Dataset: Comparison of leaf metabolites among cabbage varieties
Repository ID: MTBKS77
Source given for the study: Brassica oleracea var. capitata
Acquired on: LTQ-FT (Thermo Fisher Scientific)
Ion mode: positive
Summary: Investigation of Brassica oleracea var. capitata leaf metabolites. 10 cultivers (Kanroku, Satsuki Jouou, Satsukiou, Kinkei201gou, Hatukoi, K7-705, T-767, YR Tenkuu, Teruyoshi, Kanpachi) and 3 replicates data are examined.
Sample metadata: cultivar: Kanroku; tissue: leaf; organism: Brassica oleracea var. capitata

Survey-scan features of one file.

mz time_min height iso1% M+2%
457.113 18.91 1.4e4 - -
198.185 18.91 1.4e4 - -
620.270 18.94 3.1e4 - -
369.109 18.94 1.4e4 - -
613.116 18.94 1.1e4 - -
1101.766 18.94 7.2e3 - -
376.042 18.98 3.9e4 - -
493.117 18.98 1.4e4 - -
487.192 19.01 5.0e4 - -
610.274 19.01 1.5e4 - -
540.593 19.04 7.5e3 - -
332.169 19.07 3.3e4 - -
332.164 19.07 3.1e4 - -
874.278 19.07 2.3e4 - -
874.249 19.07 2.2e4 41 -
224.185 19.07 1.4e4 - -
142.097 19.07 1.1e4 - -
476.226 19.10 4.6e4 - -
266.232 19.10 4.6e4 - -
633.215 19.10 2.1e4 - -
811.440 19.10 8.1e3 - -
551.853 19.13 1.6e4 - -
195.087 19.13 1.1e4 - -
1140.654 19.13 1.1e4 - -
834.408 19.13 1.1e4 - -
1104.704 19.13 8.2e3 - -
235.173 19.13 6.9e3 - -
376.042 19.15 3.7e4 20 -
477.231 19.15 2.8e4 - -
224.185 19.15 1.5e4 - -
610.296 19.15 1.5e4 - -
198.185 19.20 9.0e3 - -
470.346 19.20 6.1e3 - -
607.264 19.26 9.7e3 - -
538.191 19.31 3.2e4 - -
404.151 19.31 1.9e4 - -
1003.474 19.31 1.7e4 82 -
1123.602 19.31 7.8e3 - -
310.162 19.34 4.4e4 - -
225.076 19.34 3.2e4 - -
790.276 19.34 2.9e4 - -
381.035 19.34 2.4e4 - -
995.402 19.34 1.5e4 - -
198.185 19.34 1.2e4 - -
404.144 19.36 1.9e4 - -
224.185 19.36 1.4e4 - -
235.176 19.39 4.9e4 - -
310.168 19.39 2.3e4 - -
541.281 19.39 1.8e4 - -
308.000 19.39 1.6e4 - -
812.418 19.39 9.6e3 - -
810.955 19.39 6.9e3 - -
381.026 19.39 6.1e3 - -
404.228 19.46 3.3e4 - -
387.198 19.46 2.9e4 - -
387.191 19.46 2.3e4 - -
515.223 19.46 1.6e4 - -
143.118 19.46 6.9e3 - -
199.029 19.49 1.1e4 - -
376.042 19.55 3.5e4 - -
391.284 19.55 8.1e3 - -
378.018 19.55 6.2e3 - -
469.353 19.58 4.6e4 - -
531.170 19.58 3.8e4 - -
308.000 19.58 1.2e4 - -
818.394 19.58 8.5e3 - -
811.877 19.66 7.7e3 - -
540.593 19.66 6.5e3 - -
1119.769 19.69 6.4e3 - -
308.000 19.72 1.5e4 - -
322.091 19.72 1.4e4 - -
223.489 19.72 9.8e3 - -
818.370 19.72 9.2e3 - -
249.206 19.75 1.4e4 - -
380.037 19.75 1.2e4 - -
930.365 19.75 9.4e3 - -
322.092 19.78 2.3e4 - -
224.185 19.78 1.8e4 - -
142.097 19.78 1.2e4 - -
339.118 19.81 1.5e4 - -
834.406 19.84 9.1e3 - -
818.397 19.84 8.2e3 - -
556.105 19.89 3.4e4 - -
266.227 19.89 8.8e3 - -
199.029 19.92 1.1e4 - -
143.117 19.95 7.1e3 - -
876.259 19.98 3.8e4 - -
811.901 19.98 1.1e4 - -
382.029 20.01 2.0e4 - -
469.353 20.04 4.7e4 - -
370.170 20.04 1.4e4 - -
142.097 20.04 1.1e4 - -
267.236 20.04 8.0e3 - -
223.490 20.07 7.2e3 - -
1121.730 20.12 1.5e4 - -
609.234 20.12 6.9e3 - -
378.039 20.15 3.9e4 - -
199.029 20.15 1.3e4 - -
1102.622 20.15 8.3e3 - -
294.263 20.18 1.3e4 - -
339.107 20.21 3.3e4 - -
520.332 20.24 2.5e4 - -
551.351 20.27 2.1e4 - -
224.185 20.27 1.8e4 - -
380.040 20.30 1.2e4 - -
811.876 20.30 7.3e3 - -
540.946 20.38 3.8e4 - -
378.040 20.38 3.5e4 - -
142.097 20.38 9.5e3 - -
369.118 20.41 2.5e4 - -
1123.597 20.41 8.3e3 - -
772.266 20.44 4.4e4 39 -
341.132 20.44 3.1e4 - -
932.381 20.44 2.5e4 - -
341.126 20.44 2.1e4 - -
495.114 20.44 1.9e4 - -
531.170 20.44 1.4e4 - -
545.942 20.44 8.5e3 - -
541.280 20.47 1.9e4 - -
972.466 20.47 1.3e4 - -
540.928 20.47 7.9e3 - -
772.227 20.47 7.5e3 - -
251.084 20.50 3.5e4 - -
391.283 20.50 8.6e3 - -
239.211 20.50 7.4e3 - -
657.266 20.50 7.1e3 - -
455.108 20.52 2.6e4 - -
1104.703 20.57 8.2e3 - -
819.413 20.60 9.5e3 - -
223.490 20.60 7.7e3 - -
438.136 20.63 4.2e4 - -
249.206 20.63 1.6e4 - -
195.088 20.63 1.1e4 - -
811.401 20.66 2.5e4 - -
1119.766 20.66 6.5e3 - -
418.020 20.69 2.8e4 - -
380.038 20.69 1.4e4 - -
143.118 20.69 7.1e3 - -
294.264 20.72 1.0e4 - -
1146.752 20.75 2.8e4 72 -
543.128 20.75 2.5e4 - -
198.185 20.75 1.2e4 - -
360.150 20.75 6.5e3 - -
818.396 20.75 6.1e3 - -
381.035 20.79 2.9e4 - -
610.273 20.79 1.8e4 - -
309.997 20.79 1.3e4 - -
391.284 20.79 7.3e3 - -
235.183 20.82 4.5e4 - -
610.305 20.85 1.1e4 - -
324.207 20.85 7.6e3 - -
376.021 20.85 6.5e3 - -
382.029 20.91 1.8e4 - -
541.280 20.91 1.5e4 - -
810.453 20.94 1.0e4 - -
198.185 20.94 9.6e3 - -
437.144 20.97 5.1e4 - -
249.206 20.97 1.5e4 - -
811.876 20.97 6.6e3 - -
308.113 21.01 3.2e4 - -
325.139 21.01 2.1e4 - -
308.000 21.01 1.3e4 - -
469.339 21.01 8.0e3 - -
378.017 21.01 6.4e3 - -
839.216 21.04 3.5e4 - -
839.243 21.04 3.4e4 - -
810.954 21.04 8.3e3 - -
223.492 21.07 9.1e3 - -
267.236 21.07 7.1e3 - -
1110.364 21.10 3.3e4 60 -
1140.653 21.10 1.4e4 - -
202.087 21.13 1.9e4 - -
493.116 21.13 1.7e4 - -
202.091 21.13 1.3e4 - -
243.116 21.16 1.4e4 - -
545.943 21.16 6.8e3 - -
551.852 21.18 9.6e3 - -
818.396 21.23 7.4e3 - -
1121.730 21.26 1.4e4 - -
324.207 21.26 1.1e4 - -
737.228 21.29 3.5e4 44 -
249.206 21.29 1.4e4 - -
198.185 21.29 1.1e4 - -
143.118 21.29 6.5e3 - -
624.268 21.32 2.1e4 - -
610.295 21.35 1.5e4 - -
195.087 21.38 1.1e4 - -
239.212 21.38 7.3e3 - -
223.489 21.41 9.5e3 - -
727.363 21.41 8.2e3 - -
470.356 21.45 2.3e4 - -
391.284 21.45 7.1e3 - -
811.919 21.49 3.3e4 - -
381.035 21.49 2.7e4 - -
142.097 21.49 1.1e4 - -
811.900 21.49 8.8e3 - -
469.348 21.49 8.0e3 - -
212.118 21.52 2.4e4 - -
199.029 21.52 1.1e4 - -
1102.622 21.52 1.0e4 - -
